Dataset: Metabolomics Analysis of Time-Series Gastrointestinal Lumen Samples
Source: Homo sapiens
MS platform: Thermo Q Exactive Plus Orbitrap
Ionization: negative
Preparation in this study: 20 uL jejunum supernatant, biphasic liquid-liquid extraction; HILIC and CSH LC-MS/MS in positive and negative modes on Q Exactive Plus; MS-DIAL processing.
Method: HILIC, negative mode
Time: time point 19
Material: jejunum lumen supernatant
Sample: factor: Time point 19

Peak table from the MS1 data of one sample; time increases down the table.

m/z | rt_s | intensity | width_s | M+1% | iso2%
116.024 | 419 | 1.0e5 | 19 | - | -
330.918 | 419 | 9.3e4 | 4 | - | -
247.109 | 419 | 8.8e4 | 2 | - | -
261.040 | 419 | 7.9e4 | 2 | - | -
271.088 | 419 | 6.3e4 | 2 | - | -
116.927 | 419 | 4.7e5 | 2 | - | -
100.932 | 419 | 4.1e5 | 7 | - | -
261.891 | 419 | 2.1e5 | 7 | - | -
269.091 | 419 | 1.7e5 | 2 | - | -
210.125 | 419 | 1.4e5 | 2 | - | -
329.046 | 419 | 7.8e4 | 2 | - | -
164.070 | 419 | 4.1e5 | 1 | 13 | -
170.832 | 419 | 1.9e5 | 6 | - | -
124.990 | 419 | 1.6e5 | 2 | - | -
263.889 | 419 | 1.3e5 | 7 | - | -
297.868 | 419 | 1.2e5 | 7 | 8 | -
117.927 | 419 | 5.8e4 | 7 | - | -
436.161 | 420 | 2.3e5 | 2 | 23 | 28
232.930 | 420 | 1.7e5 | 5 | 19 | -
229.936 | 420 | 8.0e4 | 4 | - | -
116.927 | 420 | 4.8e5 | 2 | - | -
187.940 | 420 | 4.8e5 | 5 | - | -
61.987 | 420 | 1.7e5 | 4 | - | -
115.919 | 420 | 1.6e5 | 5 | - | -
168.835 | 420 | 1.5e5 | 6 | - | -
173.003 | 420 | 1.3e5 | 8 | - | -
172.829 | 420 | 1.2e5 | 7 | - | -
330.202 | 420 | 8.1e4 | 2 | - | -
171.114 | 420 | 6.8e4 | 3 | - | -
332.963 | 420 | 6.7e4 | 2 | - | -
165.018 | 420 | 6.1e4 | 5 | - | -
284.774 | 420 | 6.1e4 | 2 | - | -
334.959 | 420 | 5.9e4 | 2 | - | -
269.054 | 421 | 4.7e5 | 3 | 11 | 35
87.007 | 421 | 8.5e4 | 5 | - | -
104.952 | 421 | 6.3e4 | 3 | - | -
208.933 | 421 | 4.8e5 | 2 | - | -
110.897 | 421 | 3.1e5 | 2 | - | -
210.930 | 421 | 2.1e5 | 2 | - | -
102.955 | 421 | 1.8e5 | 3 | - | -
112.984 | 422 | 4.6e5 | 5 | 3 | -
118.929 | 422 | 4.1e5 | 2 | - | -
233.077 | 422 | 2.0e5 | 1 | - | -
172.956 | 422 | 1.5e5 | 1 | - | -
256.082 | 422 | 1.5e5 | 2 | - | -
143.045 | 422 | 1.2e5 | 1 | - | -
240.108 | 422 | 8.0e4 | 2 | - | -
248.032 | 422 | 6.2e4 | 2 | - | -
286.853 | 422 | 1.3e5 | 2 | - | -
120.926 | 422 | 1.2e5 | 2 | - | -
288.850 | 422 | 6.7e4 | 2 | - | -
280.907 | 422 | 6.2e4 | 2 | - | -
130.956 | 422 | 2.6e5 | 2 | - | -
370.814 | 422 | 9.6e4 | 2 | 5 | 57
65.013 | 423 | 6.5e4 | 2 | - | -
75.007 | 424 | 1.4e5 | 3 | - | -
116.024 | 424 | 1.0e5 | 2 | - | -
129.961 | 424 | 1.3e5 | 2 | - | -
716.688 | 424 | 7.2e4 | 5 | 15 | -
464.803 | 425 | 3.1e5 | 6 | 7 | -
212.920 | 425 | 2.0e5 | 7 | 5 | 2
382.840 | 425 | 1.5e5 | 6 | - | -
632.726 | 425 | 1.4e5 | 5 | 11 | 59
548.765 | 425 | 2.5e5 | 5 | 10 | 45
380.842 | 425 | 5.1e5 | 6 | 7 | -
466.801 | 425 | 1.1e5 | 6 | - | -
298.879 | 426 | 1.5e5 | 7 | - | -
118.929 | 426 | 1.1e5 | 4 | - | -
75.007 | 426 | 1.4e5 | 2 | - | -
130.086 | 427 | 2.9e5 | 1 | - | -
151.060 | 427 | 7.0e4 | 1 | - | -
101.023 | 427 | 6.1e4 | 4 | - | -
214.047 | 428 | 1.6e5 | 2 | 9 | 8
130.086 | 428 | 4.3e5 | 2 | 6 | -
224.110 | 428 | 3.0e5 | 2 | 8 | 6
286.853 | 428 | 1.2e5 | 4 | - | -
370.814 | 428 | 8.0e4 | 4 | - | -
208.136 | 428 | 7.2e4 | 3 | - | -
288.850 | 428 | 5.9e4 | 5 | - | -
165.021 | 428 | 7.0e4 | 4 | 6 | -
605.366 | 429 | 8.2e4 | 5 | - | -
116.927 | 429 | 7.4e4 | 2 | - | -
101.023 | 429 | 7.0e4 | 3 | - | -
197.065 | 429 | 1.7e5 | 3 | 7 | -
98.970 | 429 | 7.1e4 | 2 | - | -
116.024 | 429 | 1.1e5 | 11 | - | -
120.926 | 429 | 9.6e4 | 6 | - | -
280.907 | 429 | 8.4e4 | 6 | 7 | 15
118.929 | 430 | 3.1e5 | 3 | - | -
102.955 | 430 | 1.4e5 | 1 | - | -
108.900 | 430 | 9.9e4 | 2 | - | -
96.959 | 430 | 6.9e4 | 3 | - | -
364.868 | 430 | 6.4e4 | 5 | 8 | 23
92.024 | 430 | 6.0e4 | 2 | - | -
61.987 | 430 | 1.0e5 | 2 | - | -
187.037 | 430 | 1.9e5 | 3 | 6 | 35
116.927 | 430 | 1.9e5 | 1 | - | -
110.897 | 431 | 8.5e4 | 2 | - | -
98.970 | 431 | 9.0e4 | 2 | - | -
108.900 | 431 | 1.4e5 | 2 | - | -
101.023 | 431 | 6.5e4 | 13 | - | -
102.955 | 432 | 3.1e5 | 2 | - | -
116.927 | 432 | 3.0e5 | 1 | - | -
100.932 | 432 | 2.9e5 | 4 | - | -
115.919 | 432 | 2.3e5 | 4 | - | -
94.923 | 432 | 9.6e4 | 2 | - | -
82.953 | 432 | 8.2e4 | 3 | - | -
116.927 | 433 | 3.9e5 | 1 | - | -
102.955 | 433 | 3.7e5 | 1 | - | -
92.926 | 433 | 2.1e5 | 2 | - | -
104.952 | 433 | 1.2e5 | 2 | - | -
94.979 | 433 | 6.9e4 | 3 | - | -
115.919 | 433 | 2.6e5 | 2 | - | -
94.923 | 433 | 1.6e5 | 1 | - | -
134.864 | 433 | 3.5e5 | 23 | - | -
116.927 | 434 | 4.4e5 | 1 | - | -
102.955 | 434 | 4.2e5 | 1 | 1 | -
100.932 | 434 | 3.5e5 | 2 | - | -
92.926 | 434 | 2.6e5 | 1 | - | -
82.953 | 434 | 1.1e5 | 2 | - | -
250.981 | 434 | 1.3e5 | 20 | - | -
102.955 | 435 | 4.3e5 | 2 | - | -
92.926 | 435 | 2.9e5 | 9 | - | -
94.923 | 435 | 2.0e5 | 5 | - | -
252.978 | 435 | 6.0e4 | 20 | - | -
115.919 | 435 | 2.8e5 | 2 | - | -
123.900 | 435 | 7.6e4 | 11 | - | -
116.024 | 435 | 1.0e5 | 1 | - | -
132.866 | 436 | 4.6e5 | 21 | - | -
116.927 | 436 | 5.6e5 | 2 | - | -
100.932 | 436 | 3.8e5 | 2 | - | -
136.862 | 436 | 1.3e5 | 24 | - | -
227.139 | 436 | 6.6e4 | 3 | 11 | -
180.898 | 436 | 6.1e4 | 21 | - | -
75.007 | 436 | 1.9e5 | 8 | - | -
172.829 | 436 | 6.4e4 | 6 | - | -
160.841 | 436 | 3.4e5 | 5 | 3 | 86
209.933 | 436 | 1.3e5 | 18 | - | -
170.832 | 436 | 1.3e5 | 5 | - | -
164.835 | 436 | 1.0e5 | 5 | - | -
168.835 | 436 | 9.1e4 | 5 | - | -
212.926 | 436 | 7.5e4 | 19 | - | -
96.959 | 436 | 7.5e4 | 13 | - | -
98.970 | 438 | 9.4e4 | 1 | - | -
92.024 | 438 | 6.2e4 | 4 | - | -
115.919 | 438 | 2.9e5 | 3 | - | -
75.007 | 438 | 1.7e5 | 1 | - | -
144.922 | 438 | 1.3e5 | 37 | - | -
98.970 | 438 | 9.9e4 | 0 | - | -
61.987 | 438 | 4.0e5 | 20 | - | -
75.007 | 438 | 2.0e5 | 1 | - | -
87.007 | 438 | 1.1e5 | 15 | - | -
191.055 | 438 | 1.5e5 | 21 | - | -
232.931 | 438 | 1.1e5 | 5 | 19 | -
173.003 | 438 | 9.3e4 | 11 | - | -
84.008 | 438 | 9.1e4 | 11 | - | -
256.058 | 439 | 2.7e5 | 8 | 9 | 33
82.953 | 439 | 1.6e5 | 6 | - | -
94.923 | 439 | 1.4e5 | 1 | - | -
215.032 | 439 | 7.3e4 | 13 | - | -
187.940 | 439 | 3.6e5 | 5 | - | -
116.024 | 439 | 9.5e4 | 3 | - | -
94.979 | 439 | 9.1e4 | 28 | - | -
140.149 | 440 | 1.1e5 | 3 | 7 | -
82.953 | 440 | 1.5e5 | 7 | - | -
98.970 | 440 | 1.2e5 | 5 | - | -
104.952 | 440 | 1.4e5 | 1 | - | -
117.927 | 441 | 7.2e4 | 20 | - | -
102.955 | 441 | 4.6e5 | 4 | - | -
115.919 | 441 | 2.7e5 | 2 | - | -
286.911 | 441 | 2.6e5 | 18 | - | -
75.007 | 441 | 1.9e5 | 2 | - | -
94.923 | 441 | 1.7e5 | 5 | - | -
288.908 | 441 | 1.3e5 | 18 | - | -
194.905 | 441 | 1.2e5 | 20 | - | -
183.015 | 442 | 8.0e4 | 2 | - | -
174.980 | 442 | 7.3e4 | 2 | - | -
123.900 | 442 | 7.2e4 | 7 | - | -
92.024 | 443 | 6.5e4 | 2 | - | -
116.024 | 443 | 1.1e5 | 2 | - | -
75.007 | 443 | 1.9e5 | 1 | - | -
268.103 | 443 | 1.1e5 | 3 | 10 | -
222.097 | 443 | 5.6e5 | 3 | 9 | -
115.919 | 443 | 2.6e5 | 2 | - | -
94.923 | 443 | 1.3e5 | 1 | - | -
98.970 | 443 | 1.3e5 | 1 | - | -
100.932 | 444 | 3.6e5 | 2 | - | -
189.039 | 444 | 1.0e5 | 3 | 11 | -
235.108 | 444 | 9.4e4 | 2 | 14 | -
285.093 | 444 | 6.8e4 | 3 | 14 | -
75.007 | 444 | 2.1e5 | 1 | - | -
104.952 | 444 | 1.6e5 | 1 | - | -
92.926 | 445 | 2.1e5 | 1 | - | -
123.900 | 446 | 7.4e4 | 22 | - | -
116.927 | 446 | 5.3e5 | 2 | - | -
94.923 | 446 | 1.5e5 | 4 | - | -
98.970 | 446 | 1.3e5 | 2 | - | -
116.024 | 446 | 9.6e4 | 1 | - | -
102.955 | 446 | 5.1e5 | 3 | - | -
232.924 | 446 | 2.4e5 | 19 | - | -
